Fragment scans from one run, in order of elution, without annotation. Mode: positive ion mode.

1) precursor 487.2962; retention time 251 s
70.0663/0.100 | 86.0977/0.923 |
87.0564/0.137 | 99.0566/0.106 |
113.0725/0.113 | 132.1040/0.071 |
141.0680/0.172 | 143.1204/0.224 |
158.0950/0.173 | 169.0633/0.537 |
171.1155/0.124 | 184.0742/0.087 |
186.0901/1.000 | 226.0859/0.087 |
243.1122/0.772 | 302.2127/0.092 |
328.2027/0.134 | 356.1973/0.332

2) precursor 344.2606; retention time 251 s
55.0553/0.032 | 69.0710/0.040 |
72.0818/0.503 | 86.0977/1.000 |
185.1676/0.443 | 199.1833/0.045 |
213.1629/0.269 | 227.1798/0.027 |
245.1904/0.035

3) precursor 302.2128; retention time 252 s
86.0977/1.000 | 132.1040/0.138 |
143.1201/0.648 | 171.1154/0.253

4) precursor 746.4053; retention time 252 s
69.0710/0.052 | 72.0819/0.237 |
84.0456/0.081 | 86.0977/1.000 |
102.0565/0.142 | 124.0412/0.030 |
132.1040/0.061 | 141.0680/0.098 |
159.0787/0.117 | 185.1675/0.048 |
187.0742/0.174 | 201.1264/0.047 |
219.1375/0.042 | 229.1213/0.049 |
300.1598/0.164 | 371.2347/0.032 |
399.2289/0.085 | 528.2737/0.064

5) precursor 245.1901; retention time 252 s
55.0553/0.109 | 69.0710/0.020 |
72.0818/1.000 | 79.0555/0.024 |
86.0977/0.556 | 93.0712/0.032 |
121.1029/0.053 | 132.1040/0.047 |
146.1197/0.456 | 185.1680/0.046 |
227.1309/0.021 | 245.1892/0.109

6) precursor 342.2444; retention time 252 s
70.0662/1.000 | 86.0978/0.202 |
183.1519/0.280 | 211.1469/0.165 |
225.1157/0.048 | 229.1578/0.245 |
307.0887/0.031 | 342.2440/0.129

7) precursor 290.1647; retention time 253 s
59.0503/0.093 | 81.0710/0.119 |
93.0711/0.097 | 101.0611/0.219 |
109.0664/0.513 | 111.0457/0.267 |
121.1029/0.226 | 123.0824/0.261 |
123.1189/0.080 | 127.0773/0.277 |
139.1139/0.287 | 167.1092/0.114 |
169.0883/1.000 | 185.1198/0.127 |
227.1308/0.359 | 255.1254/0.100 |
273.1379/0.380 | 290.1648/0.138

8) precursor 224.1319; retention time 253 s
53.0396/0.025 | 58.0662/0.155 |
60.0818/0.066 | 75.0013/0.016 |
77.0396/0.020 | 79.0554/0.241 |
91.0556/0.198 | 93.0713/0.752 |
95.0505/0.058 | 105.0462/0.034 |
113.9653/0.060 | 119.0510/0.078 |
121.0667/0.282 | 155.9774/0.044 |
165.0572/0.397 | 200.9745/0.035 |
224.1313/1.000

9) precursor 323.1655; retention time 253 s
79.0554/0.026 | 81.0710/0.046 |
86.0975/0.030 | 93.0711/0.023 |
96.0824/0.053 | 122.0617/0.026 |
124.0776/0.367 | 136.0779/0.524 |
138.0933/0.051 | 164.0730/1.000 |
182.0839/0.906 | 213.1533/0.025

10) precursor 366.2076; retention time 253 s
60.0455/0.189 | 69.0709/0.042 |
79.0559/0.021 | 86.0976/0.679 |
87.0567/0.137 | 93.0716/0.024 |
97.0659/0.027 | 120.0827/0.194 |
128.1092/0.145 | 166.0889/0.124 |
173.1310/1.000 | 201.1262/0.360 |
207.1161/0.034 | 302.3175/0.028

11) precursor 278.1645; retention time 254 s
55.0553/0.121 | 57.0345/0.151 |
59.0501/0.052 | 69.0709/0.185 |
73.0660/0.050 | 79.0552/0.078 |
91.0555/0.068 | 97.0663/1.000 |
101.0613/0.155 | 105.0715/0.069 |
109.0664/0.092 | 115.0772/0.885 |
123.0821/0.148 | 125.0618/0.286 |
143.0725/0.115 | 165.0935/0.048 |
169.0883/0.085 | 243.1257/0.084

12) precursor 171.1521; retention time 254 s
55.0553/0.396 | 69.0710/0.201 |
71.9303/0.059 | 72.0455/0.948 |
81.0709/0.057 | 83.0868/0.435 |
86.0976/0.133 | 89.0723/0.946 |
89.9415/0.186 | 93.0714/0.218 |
107.0871/0.177 | 107.9523/0.076 |
111.0821/0.610 | 125.0980/0.365 |
130.9683/0.151 | 148.9789/0.271 |
153.0933/0.142 | 171.1517/1.000

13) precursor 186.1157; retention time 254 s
55.0553/0.100 | 55.9354/0.024 |
69.0347/0.082 | 81.0712/0.044 |
83.0501/0.020 | 83.0867/0.188 |
98.0980/0.029 | 100.9686/0.039 |
109.0664/0.117 | 115.9560/0.026 |
119.9772/0.029 | 123.0822/0.032 |
126.0933/1.000 | 163.9426/0.024 |
169.0885/0.033 | 186.1152/0.337

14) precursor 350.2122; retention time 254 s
69.0710/0.023 | 84.9777/0.021 |
86.0976/1.000 | 93.0714/0.026 |
97.0663/0.056 | 101.0611/0.032 |
101.9741/0.023 | 120.0826/0.256 |
157.1359/0.524 | 166.0882/0.120 |
185.1312/0.291 | 237.1264/0.042

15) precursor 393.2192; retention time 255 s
86.0976/0.600 | 87.0565/0.110 |
91.0555/0.104 | 98.0252/0.092 |
120.0826/1.000 | 130.0671/0.218 |
141.1046/0.069 | 155.1201/0.129 |
172.0783/0.099 | 175.0894/0.172 |
183.1156/0.091 | 200.0736/0.082 |
200.1422/0.383 | 217.0999/0.150 |
228.1373/0.116 | 234.1269/0.596 |
262.1227/0.190 | 359.1643/0.076

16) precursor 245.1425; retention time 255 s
55.0553/0.089 | 67.0551/0.038 |
69.0710/0.031 | 72.0819/1.000 |
79.0553/0.057 | 81.0711/0.042 |
86.0977/0.391 | 93.0712/0.054 |
107.0869/0.032 | 121.1030/0.129 |
139.1135/0.058 | 145.1034/0.032 |
146.1197/0.371 | 149.0985/0.023 |
163.1144/0.041 | 185.1211/0.027 |
227.1311/0.045 | 245.1417/0.178

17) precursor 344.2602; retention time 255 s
55.0552/0.027 | 69.0710/0.056 |
72.0818/0.427 | 86.0977/1.000 |
185.1676/0.445 | 213.1629/0.309 |
231.1736/0.033

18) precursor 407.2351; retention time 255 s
70.0662/0.098 | 83.0616/0.518 |
84.0458/0.465 | 86.0977/0.737 |
101.0725/0.112 | 120.0827/1.000 |
129.0681/0.127 | 132.1039/0.190 |
152.1091/0.082 | 166.0887/0.442 |
186.0943/0.118 | 196.1465/0.241 |
197.1316/0.273 | 214.1577/0.137 |
224.1430/0.136 | 230.1314/0.090 |
231.1163/0.109 | 389.2259/0.343

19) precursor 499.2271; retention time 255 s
70.0661/0.044 | 86.0978/0.048 |
103.0557/0.026 | 120.0827/1.000 |
130.0673/0.020 | 159.0789/0.036 |
166.0887/0.149 | 187.0740/0.030 |
191.1206/0.042 | 217.1006/0.064 |
235.1110/0.078 | 237.1270/0.166 |
263.1064/0.251 | 334.1446/0.107 |
435.2098/0.028

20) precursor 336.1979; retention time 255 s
69.0710/0.063 | 75.0564/0.230 |
79.0553/0.045 | 81.0711/0.056 |
85.0297/0.053 | 86.0977/0.896 |
93.0711/0.049 | 97.0661/0.058 |
101.0614/0.054 | 107.0874/0.058 |
115.0774/0.048 | 120.0827/0.500 |
123.0824/0.059 | 125.0979/0.183 |
143.1089/0.126 | 143.1199/1.000 |
166.0887/0.352 | 171.1152/0.314

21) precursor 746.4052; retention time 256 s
69.0709/0.059 | 72.0819/0.246 |
84.0457/0.082 | 86.0977/1.000 |
102.0566/0.117 | 132.1039/0.047 |
141.0678/0.086 | 159.0789/0.118 |
185.1681/0.055 | 187.0742/0.179 |
201.1263/0.066 | 219.1370/0.041 |
229.1215/0.051 | 300.1599/0.166 |
371.2350/0.041 | 399.2294/0.077 |
528.2787/0.062 | 615.3073/0.042

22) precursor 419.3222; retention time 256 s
56.0505/0.058 | 57.0710/0.490 |
70.0662/0.206 | 71.0866/1.000 |
72.0818/0.133 | 85.1025/0.509 |
86.0977/0.084 | 93.0620/0.044 |
113.0724/0.052 | 127.1496/0.071 |
129.1044/0.046 | 149.0257/0.876 |
209.9056/0.052 | 263.1442/0.093 |
272.2911/0.048 | 367.2808/0.053

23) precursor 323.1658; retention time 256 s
81.0711/0.020 | 96.0821/0.047 |
124.0776/0.303 | 136.0778/0.506 |
164.0731/1.000 | 182.0840/0.837

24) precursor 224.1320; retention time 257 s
58.0662/0.119 | 60.0819/0.088 |
77.0397/0.024 | 79.0554/0.190 |
91.0556/0.177 | 93.0713/0.638 |
95.0505/0.061 | 97.0667/0.017 |
102.0271/0.016 | 103.0555/0.025 |
105.0463/0.043 | 113.9652/0.033 |
119.0507/0.082 | 121.0666/0.225 |
155.9766/0.027 | 165.0571/0.310 |
200.9751/0.032 | 224.1315/1.000

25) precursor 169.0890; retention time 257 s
69.0346/0.049 | 69.0711/0.022 |
79.0553/0.140 | 81.0711/0.557 |
95.0869/0.037 | 99.0817/0.039 |
109.0296/0.021 | 109.0665/1.000 |
111.0458/0.257 | 123.0824/0.419 |
127.0775/0.077 | 151.0776/0.040 |
169.0889/0.108

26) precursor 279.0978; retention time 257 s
67.0554/0.037 | 81.0711/0.049 |
92.0510/0.039 | 95.0507/0.032 |
97.0661/0.107 | 108.0462/0.081 |
115.0772/0.072 | 120.0824/0.034 |
123.1187/0.065 | 124.0890/0.078 |
149.0256/0.634 | 156.0135/0.037 |
173.0548/0.061 | 201.0492/0.238 |
204.0465/0.084 | 206.1214/0.055 |
219.0603/0.351 | 279.0973/1.000

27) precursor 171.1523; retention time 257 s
55.0553/0.387 | 69.0710/0.299 |
71.9303/0.053 | 72.0455/0.936 |
83.0868/0.498 | 89.0722/0.901 |
89.9412/0.114 | 93.0712/0.252 |
95.0504/0.045 | 107.0871/0.209 |
107.9522/0.081 | 111.0455/0.075 |
111.0821/0.741 | 125.0981/0.474 |
130.9682/0.194 | 148.9794/0.334 |
153.0933/0.157 | 171.1517/1.000

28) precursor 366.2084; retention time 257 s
60.0455/0.342 | 86.0978/0.738 |
87.0567/0.310 | 105.0721/0.037 |
120.0827/1.000 | 126.0238/0.043 |
128.1091/0.120 | 132.1038/0.050 |
136.0782/0.078 | 144.0833/0.149 |
146.1190/0.044 | 162.0939/0.177 |
166.0889/0.090 | 173.1314/0.810 |
201.1269/0.348 | 207.1160/0.988 |
235.1114/0.313 | 279.1733/0.056

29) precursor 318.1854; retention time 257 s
74.0249/0.052 | 86.0977/0.085 |
115.0559/0.033 | 117.0590/0.028 |
130.0672/0.228 | 130.0882/0.022 |
132.0829/0.552 | 141.0933/0.026 |
142.0679/0.079 | 144.0832/0.388 |
159.0943/1.000 | 160.0783/0.049 |
169.0888/0.028 | 170.0627/0.214 |
273.1633/0.025 | 301.1591/0.590 |
318.1870/0.071

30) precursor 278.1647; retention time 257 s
55.0554/0.150 | 57.0347/0.095 |
69.0710/0.134 | 79.0555/0.054 |
91.0556/0.077 | 97.0664/1.000 |
97.1028/0.068 | 101.0613/0.124 |
105.0716/0.075 | 109.0666/0.127 |
115.0772/0.902 | 123.0825/0.135 |
125.0618/0.296 | 143.0728/0.109 |
169.0888/0.074 | 189.1154/0.080 |
215.1310/0.094 | 233.1364/0.056

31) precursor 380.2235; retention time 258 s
56.0506/0.133 | 74.0611/0.284 |
84.0458/0.122 | 86.0979/0.570 |
91.0561/0.061 | 101.0724/0.323 |
120.0456/0.067 | 120.0828/0.682 |
126.1300/0.064 | 142.1248/0.123 |
143.1203/0.069 | 158.0989/0.055 |
166.0884/0.069 | 176.1102/0.132 |
187.1473/1.000 | 215.1423/0.437 |
221.1322/0.575 | 249.1273/0.273

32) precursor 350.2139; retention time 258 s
86.0977/0.216 | 93.0713/0.043 |
97.0661/0.024 | 115.0409/0.042 |
120.0827/1.000 | 130.0672/0.134 |
132.1042/0.027 | 135.0828/0.102 |
139.0777/0.033 | 153.0938/0.050 |
157.1362/0.106 | 181.0885/0.141 |
185.1315/0.049 | 191.1210/0.342 |
199.0996/0.129 | 219.1165/0.163 |
279.1744/0.040 | 315.1488/0.041

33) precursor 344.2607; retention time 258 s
55.0553/0.055 | 69.0711/0.023 |
72.0819/0.822 | 86.0977/1.000 |
132.1041/0.032 | 185.1677/0.543 |
213.1630/0.384 | 245.1894/0.081

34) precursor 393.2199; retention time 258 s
86.0977/0.971 | 87.0566/0.114 |
88.0406/0.061 | 98.0251/0.059 |
110.0252/0.069 | 120.0826/0.575 |
130.0672/0.097 | 138.0932/0.099 |
141.1041/0.133 | 142.0883/0.088 |
155.1200/0.232 | 166.0891/0.132 |
183.1161/0.219 | 200.1425/1.000 |
219.1185/0.060 | 228.1378/0.324 |
234.1273/0.136 | 263.1097/0.060

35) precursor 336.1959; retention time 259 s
69.0710/0.039 | 75.0563/0.050 |
86.0977/0.402 | 93.0714/0.036 |
95.0873/0.045 | 97.0663/0.085 |
101.0612/0.060 | 109.0662/0.045 |
115.0769/0.064 | 120.0827/1.000 |
123.0823/0.057 | 132.1038/0.039 |
133.1031/0.039 | 143.1200/0.295 |
166.0886/0.118 | 171.1150/0.103 |
177.1051/0.423 | 205.1000/0.141

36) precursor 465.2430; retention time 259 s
70.0662/0.066 | 72.0819/0.132 |
84.0457/0.087 | 86.0977/1.000 |
102.0565/0.089 | 107.0508/0.050 |
120.0827/0.545 | 141.0680/0.139 |
159.0789/0.126 | 166.0884/0.049 |
167.0359/0.076 | 173.1313/0.049 |
187.0744/0.174 | 201.1265/0.053 |
263.1448/0.060 | 265.1590/0.051 |
279.1743/0.250 | 300.1589/0.067

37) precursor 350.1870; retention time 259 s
86.0977/0.158 | 93.0712/0.029 |
115.0406/0.034 | 120.0826/1.000 |
130.0670/0.101 | 132.1039/0.026 |
135.0827/0.079 | 139.0776/0.029 |
153.0932/0.064 | 157.1356/0.065 |
163.0777/0.021 | 181.0885/0.109 |
185.1319/0.025 | 191.1208/0.368 |
199.0994/0.108 | 219.1161/0.151 |
279.1734/0.034 | 315.1484/0.041

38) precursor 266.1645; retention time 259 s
53.0398/0.060 | 57.0346/0.064 |
59.0503/0.144 | 85.0295/0.074 |
101.0612/0.262 | 121.1027/0.210 |
123.0824/0.474 | 134.0481/0.259 |
165.0257/0.118 | 181.1251/0.072 |
182.0524/1.000 | 194.0526/0.083 |
200.0772/0.066 | 200.0961/0.060 |
201.9402/0.075 | 231.0731/0.089 |
231.1259/0.085 | 248.0996/0.261

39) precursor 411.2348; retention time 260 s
107.0508/0.288 | 108.0824/0.137 |
120.0826/0.052 | 121.0905/0.024 |
138.0935/0.535 | 162.0937/0.042 |
168.1045/0.141 | 180.1046/1.000 |
214.1259/0.041 | 274.1476/0.474 |
305.1905/0.077 | 411.2338/0.055

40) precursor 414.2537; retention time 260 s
70.0662/0.199 | 86.0977/0.071 |
107.0508/0.460 | 108.0544/0.109 |
122.0983/0.915 | 123.1018/0.288 |
126.0931/0.082 | 164.1092/0.131 |
165.1127/0.079 | 180.1046/0.077 |
182.1205/1.000 | 183.1240/0.436 |
229.1579/0.096 | 247.1835/0.161 |
248.1877/0.158 | 307.2057/0.346 |
308.2095/0.487 | 414.2523/0.383

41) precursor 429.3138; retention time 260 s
55.0553/0.052 | 70.0661/0.077 |
72.0819/1.000 | 86.0976/0.087 |
88.0776/0.021 | 107.0506/0.023 |
132.1040/0.029 | 171.1518/0.222 |
173.1312/0.024 | 199.1472/0.266 |
229.1582/0.056 | 231.1738/0.235 |
272.1320/0.072 | 298.2163/0.075

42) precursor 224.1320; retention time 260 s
58.0663/0.154 | 60.0819/0.092 |
71.0503/0.073 | 77.0398/0.028 |
79.0555/0.214 | 91.0556/0.170 |
93.0713/0.716 | 95.0504/0.063 |
103.0555/0.028 | 105.0463/0.019 |
113.9653/0.024 | 119.0510/0.061 |
121.0667/0.233 | 126.0237/0.096 |
141.9610/0.022 | 155.9773/0.031 |
165.0572/0.372 | 224.1314/1.000

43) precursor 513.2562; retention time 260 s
67.0554/0.138 | 71.0502/0.232 |
72.0817/0.126 | 81.0711/0.244 |
86.0978/0.259 | 93.0712/0.222 |
95.0869/0.166 | 107.0871/0.234 |
109.1029/0.580 | 120.0826/0.204 |
121.1030/0.259 | 177.1665/0.266 |
195.1773/0.734 | 213.1876/0.131 |
220.0307/1.000 | 223.1727/0.200 |
248.0257/0.444 | 442.1975/0.154

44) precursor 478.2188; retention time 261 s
67.0553/0.115 | 69.0708/0.082 |
70.0662/0.144 | 71.0503/0.138 |
72.0818/0.087 | 81.0714/0.091 |
86.0976/0.210 | 95.0871/0.092 |
107.0872/0.110 | 109.1028/0.218 |
120.0827/0.102 | 121.1028/0.139 |
126.0240/0.114 | 177.1670/0.187 |
195.1771/0.472 | 220.0308/1.000 |
223.1723/0.166 | 248.0255/0.383

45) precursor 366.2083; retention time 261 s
60.0455/0.259 | 86.0977/0.646 |
87.0567/0.168 | 95.0871/0.023 |
97.0667/0.030 | 101.0612/0.021 |
107.0870/0.025 | 111.0454/0.021 |
120.0826/0.292 | 128.1088/0.103 |
145.1024/0.020 | 166.0888/0.167 |
173.1312/1.000 | 201.1267/0.411 |
207.1161/0.026 | 213.2242/0.021 |
223.1727/0.041

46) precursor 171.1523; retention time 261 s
55.0553/0.464 | 69.0710/0.272 |
72.0455/0.860 | 83.0868/0.482 |
86.0978/0.049 | 89.0723/0.893 |
89.9413/0.128 | 91.0557/0.044 |
93.0713/0.214 | 107.0873/0.152 |
107.9523/0.064 | 111.0457/0.049 |
111.0822/0.834 | 125.0979/0.538 |
130.9685/0.102 | 148.9794/0.257 |
153.0936/0.134 | 171.1517/1.000

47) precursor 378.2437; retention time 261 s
55.0553/0.031 | 69.0709/0.046 |
72.0819/0.439 | 86.0977/1.000 |
110.0729/0.022 | 120.0826/0.070 |
166.0887/0.051 | 185.1677/0.479 |
213.1629/0.271 | 265.1586/0.043

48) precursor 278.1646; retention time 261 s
57.0346/0.125 | 69.0711/0.196 |
81.0711/0.103 | 91.0558/0.182 |
95.0868/0.105 | 97.0663/0.993 |
101.0613/0.163 | 105.0716/0.149 |
109.0666/0.113 | 115.0772/1.000 |
117.0711/0.111 | 123.0824/0.095 |
125.0614/0.327 | 129.0713/0.119 |
143.0723/0.110 | 157.0673/0.188 |
185.0622/0.165 | 215.1310/0.142

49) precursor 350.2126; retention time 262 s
86.0977/1.000 | 93.0713/0.021 |
120.0826/0.431 | 130.0670/0.023 |
135.0828/0.021 | 153.0931/0.023 |
157.1359/0.584 | 166.0887/0.135 |
181.0888/0.038 | 185.1312/0.297 |
191.1205/0.090 | 199.1001/0.033 |
219.1155/0.046 | 279.1756/0.033

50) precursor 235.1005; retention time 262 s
55.0190/0.315 | 55.0553/0.034 |
67.0553/0.209 | 68.9982/0.025 |
69.0346/0.026 | 86.0977/0.205 |
95.0506/0.558 | 97.0300/0.032 |
99.0092/0.022 | 107.0508/0.264 |
111.0458/0.038 | 123.0460/0.334 |
129.0566/0.218 | 141.0568/1.000 |
159.0678/0.053 | 217.0885/0.031 |
235.0999/0.382

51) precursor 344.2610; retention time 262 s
67.9355/0.030 | 72.0819/0.579 |
86.0978/1.000 | 105.0711/0.033 |
132.1039/0.039 | 185.1676/0.607 |
213.1629/0.399 | 227.0131/0.033 |
231.1732/0.039

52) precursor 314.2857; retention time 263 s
57.0709/0.053 | 58.0662/0.024 |
72.0822/0.029 | 85.0660/0.122 |
114.0930/0.052 | 131.9903/0.023 |
142.1248/1.000 | 156.1405/0.079 |
184.1157/0.021 | 212.1109/0.024 |
264.0738/0.025 | 268.1008/0.225 |
279.1290/0.025 | 286.1121/0.038 |
314.2848/0.746

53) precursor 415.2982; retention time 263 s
69.0709/0.043 | 70.0663/0.078 |
72.0819/0.424 | 86.0977/1.000 |
122.0982/0.080 | 141.1040/0.050 |
143.1201/0.091 | 157.1360/0.098 |
171.1155/0.121 | 182.1204/0.049 |
183.1238/0.053 | 185.1310/0.077 |
231.1736/0.048 | 239.1792/0.045 |
245.1899/0.133 | 284.1999/0.088 |
308.2094/0.044 | 309.2114/0.059

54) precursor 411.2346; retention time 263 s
107.0508/0.166 | 108.0824/0.063 |
120.0825/0.047 | 121.0905/0.021 |
138.0935/0.279 | 162.0938/0.026 |
168.1046/0.070 | 180.1046/1.000 |
274.1477/0.213 | 305.1906/0.090 |
411.2336/0.046

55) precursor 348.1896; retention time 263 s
67.0554/0.136 | 71.0503/0.321 |
79.0555/0.111 | 81.0712/0.218 |
93.0713/0.155 | 95.0871/0.116 |
107.0871/0.349 | 109.1028/0.271 |
121.1032/0.182 | 125.0980/0.230 |
126.0239/0.187 | 133.1033/0.148 |
135.1188/0.175 | 137.0983/0.322 |
169.0888/0.098 | 205.1618/0.366 |
223.1725/1.000 | 348.1891/0.667

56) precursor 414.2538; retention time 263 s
70.0663/0.157 | 83.0866/0.106 |
107.0508/0.381 | 120.0827/0.237 |
122.0984/0.914 | 123.1016/0.224 |
126.0932/0.097 | 164.1097/0.117 |
180.1045/0.089 | 182.1206/1.000 |
183.1241/0.360 | 221.1323/0.120 |
247.1841/0.154 | 248.1881/0.119 |
249.1265/0.083 | 307.2063/0.480 |
308.2096/0.587 | 414.2533/0.254

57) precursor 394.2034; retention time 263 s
73.0295/0.044 | 81.0710/0.057 |
86.0977/0.703 | 88.0404/0.076 |
93.0714/0.042 | 97.0660/0.057 |
98.0254/0.059 | 100.0408/0.051 |
120.0828/0.461 | 123.1194/0.077 |
134.0987/0.086 | 141.1045/0.168 |
156.1041/0.077 | 166.0887/0.217 |
183.1158/0.083 | 201.1266/1.000 |
229.1223/0.327 | 235.1110/0.073

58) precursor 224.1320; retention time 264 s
58.0662/0.146 | 60.0820/0.083 |
71.0502/0.045 | 77.0397/0.030 |
79.0555/0.215 | 91.0556/0.221 |
93.0713/0.667 | 95.0505/0.045 |
105.0464/0.037 | 113.9657/0.054 |
119.0511/0.084 | 121.0668/0.258 |
126.0237/0.061 | 155.9769/0.025 |
159.9719/0.036 | 165.0571/0.366 |
200.9762/0.030 | 224.1315/1.000

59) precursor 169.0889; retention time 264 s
79.0555/0.163 | 81.0711/0.560 |
83.0865/0.034 | 95.0869/0.059 |
99.0819/0.043 | 109.0664/1.000 |
109.1027/0.046 | 111.0460/0.217 |
123.0824/0.458 | 127.0772/0.088 |
141.1415/0.043 | 151.0772/0.041 |
169.0887/0.090

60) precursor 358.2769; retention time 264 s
69.0710/0.043 | 81.0712/0.027 |
86.0977/1.000 | 126.0237/0.052 |
137.0618/0.187 | 199.1835/0.308 |
222.0829/0.023 | 227.1785/0.182 |
233.1201/0.048 | 245.1893/0.038 |
269.1945/0.022

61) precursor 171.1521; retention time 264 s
55.0553/0.366 | 69.0709/0.207 |
72.0455/1.000 | 83.0868/0.480 |
89.0723/0.897 | 89.9411/0.112 |
92.0969/0.042 | 93.0713/0.213 |
98.9881/0.036 | 107.0873/0.217 |
107.9520/0.094 | 111.0822/0.709 |
115.8454/0.031 | 125.0980/0.581 |
130.9685/0.154 | 148.9792/0.211 |
153.0936/0.175 | 171.1519/0.868

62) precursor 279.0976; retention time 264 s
81.0711/0.024 | 86.0976/0.022 |
92.0507/0.027 | 95.0506/0.032 |
97.0662/0.033 | 107.0870/0.026 |
108.0457/0.032 | 115.0771/0.029 |
117.0721/0.033 | 120.0830/0.046 |
124.0889/0.067 | 149.0257/0.569 |
173.0548/0.052 | 201.0491/0.278 |
204.0465/0.082 | 216.1353/0.053 |
219.0603/0.359 | 279.0972/1.000

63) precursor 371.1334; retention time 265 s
106.0668/0.102 | 120.0826/0.038 |
148.0779/0.258 | 166.0888/1.000 |
228.0362/0.026 | 273.1641/0.035 |
291.1747/0.146

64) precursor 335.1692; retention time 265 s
57.0346/0.151 | 59.0501/0.064 |
72.0455/0.177 | 78.0383/0.107 |
86.0613/0.138 | 88.0227/0.053 |
99.0569/0.052 | 102.0387/0.114 |
114.0391/0.067 | 117.0390/0.099 |
120.0498/0.049 | 124.0779/0.049 |
128.0726/0.657 | 132.0500/0.164 |
149.0767/0.250 | 159.0612/0.094 |
205.1035/1.000 | 317.1570/0.349

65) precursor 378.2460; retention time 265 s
55.0554/0.054 | 67.0555/0.031 |
70.0661/0.032 | 72.0819/0.654 |
81.0710/0.036 | 86.0977/0.515 |
93.0713/0.046 | 95.0869/0.037 |
110.0736/0.042 | 119.0878/0.042 |
120.0827/1.000 | 132.1043/0.032 |
185.1681/0.210 | 213.1634/0.141 |
219.1527/0.282 | 233.1681/0.034 |
247.1483/0.144 | 279.1743/0.107

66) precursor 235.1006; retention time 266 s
55.0189/0.340 | 55.0554/0.033 |
67.0554/0.195 | 68.9983/0.024 |
69.0346/0.031 | 86.0977/0.209 |
95.0506/0.583 | 97.0299/0.038 |
99.0092/0.021 | 107.0508/0.259 |
111.0458/0.043 | 123.0460/0.368 |
129.0566/0.218 | 141.0568/1.000 |
159.0675/0.052 | 217.0906/0.042 |
235.0999/0.429

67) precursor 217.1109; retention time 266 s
55.0553/0.295 | 59.0503/0.034 |
69.0345/0.034 | 72.0820/0.034 |
83.0504/0.537 | 87.0455/0.044 |
89.0609/0.154 | 99.0453/0.041 |
101.0613/0.239 | 111.0457/1.000 |
113.0614/0.062 | 123.8526/0.032 |
127.0775/0.052 | 129.0570/0.151 |
155.0727/0.943 | 173.0836/0.857 |
199.0992/0.107 | 217.1101/0.677

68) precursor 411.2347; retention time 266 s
107.0507/0.107 | 108.0824/0.035 |
120.0824/0.043 | 138.0935/0.177 |
162.0938/0.026 | 168.1049/0.043 |
180.1046/1.000 | 274.1475/0.124 |
305.1904/0.094 | 411.2336/0.023

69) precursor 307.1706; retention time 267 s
79.0556/0.025 | 93.0710/0.024 |
96.0824/0.033 | 124.0776/0.196 |
126.0933/0.040 | 136.0778/0.545 |
138.0935/0.414 | 152.0731/0.143 |
164.0731/1.000 | 166.0887/0.070 |
170.0835/0.032 | 182.0842/0.227 |
184.1000/0.045 | 289.1595/0.043 |
307.1689/0.029

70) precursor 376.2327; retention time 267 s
56.0504/0.271 | 61.0117/0.309 |
70.0662/0.749 | 71.0866/0.166 |
86.0977/1.000 | 97.0659/0.083 |
98.0980/0.123 | 104.0545/0.677 |
120.0827/0.125 | 124.1141/0.142 |
169.1363/0.092 | 172.1178/0.567 |
211.1476/0.121 | 217.1399/0.993 |
245.1353/0.544 | 245.1886/0.132 |
263.1429/0.152 | 376.2288/0.101

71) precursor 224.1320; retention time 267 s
58.0663/0.107 | 60.0819/0.093 |
77.0398/0.025 | 79.0554/0.245 |
91.0557/0.170 | 93.0713/0.650 |
95.0503/0.052 | 96.9394/0.014 |
103.0561/0.026 | 105.0466/0.026 |
113.9651/0.043 | 119.0512/0.076 |
121.0666/0.220 | 126.0235/0.015 |
155.9774/0.036 | 165.0572/0.363 |
200.9758/0.021 | 224.1314/1.000

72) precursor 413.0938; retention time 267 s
83.0869/0.077 | 97.0299/0.082 |
107.0508/0.252 | 113.0251/0.189 |
122.0983/0.749 | 125.0253/0.225 |
126.0936/0.059 | 153.0206/0.318 |
164.1096/0.129 | 165.0207/0.185 |
180.1046/0.067 | 181.1088/0.056 |
182.1205/1.000 | 247.1841/0.145 |
271.0645/0.130 | 277.0384/0.591 |
307.2061/0.686 | 395.0825/0.099

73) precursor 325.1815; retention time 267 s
55.0553/0.056 | 67.0553/0.022 |
83.0869/0.078 | 93.0714/0.021 |
95.0870/0.026 | 106.9998/0.071 |
107.0508/0.032 | 118.0337/0.027 |
122.0617/0.021 | 124.0272/0.021 |
126.0932/0.041 | 136.0779/0.648 |
147.0610/0.049 | 160.0783/0.191 |
164.0731/1.000 | 182.0839/0.681 |
195.0657/0.106 | 307.1189/0.022

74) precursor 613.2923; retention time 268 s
70.0662/0.518 | 86.0979/0.275 |
93.0712/0.125 | 126.0238/0.722 |
147.1194/0.127 | 157.1036/0.110 |
159.1195/0.118 | 171.1172/0.116 |
199.1501/0.157 | 208.0662/0.115 |
209.1354/0.191 | 227.1458/0.168 |
319.2456/0.199 | 337.2578/0.323 |
462.2742/1.000 | 480.2840/0.644 |
498.2953/0.509 | 516.3036/0.200

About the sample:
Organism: Mus musculus
Acquired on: Q Exactive
Data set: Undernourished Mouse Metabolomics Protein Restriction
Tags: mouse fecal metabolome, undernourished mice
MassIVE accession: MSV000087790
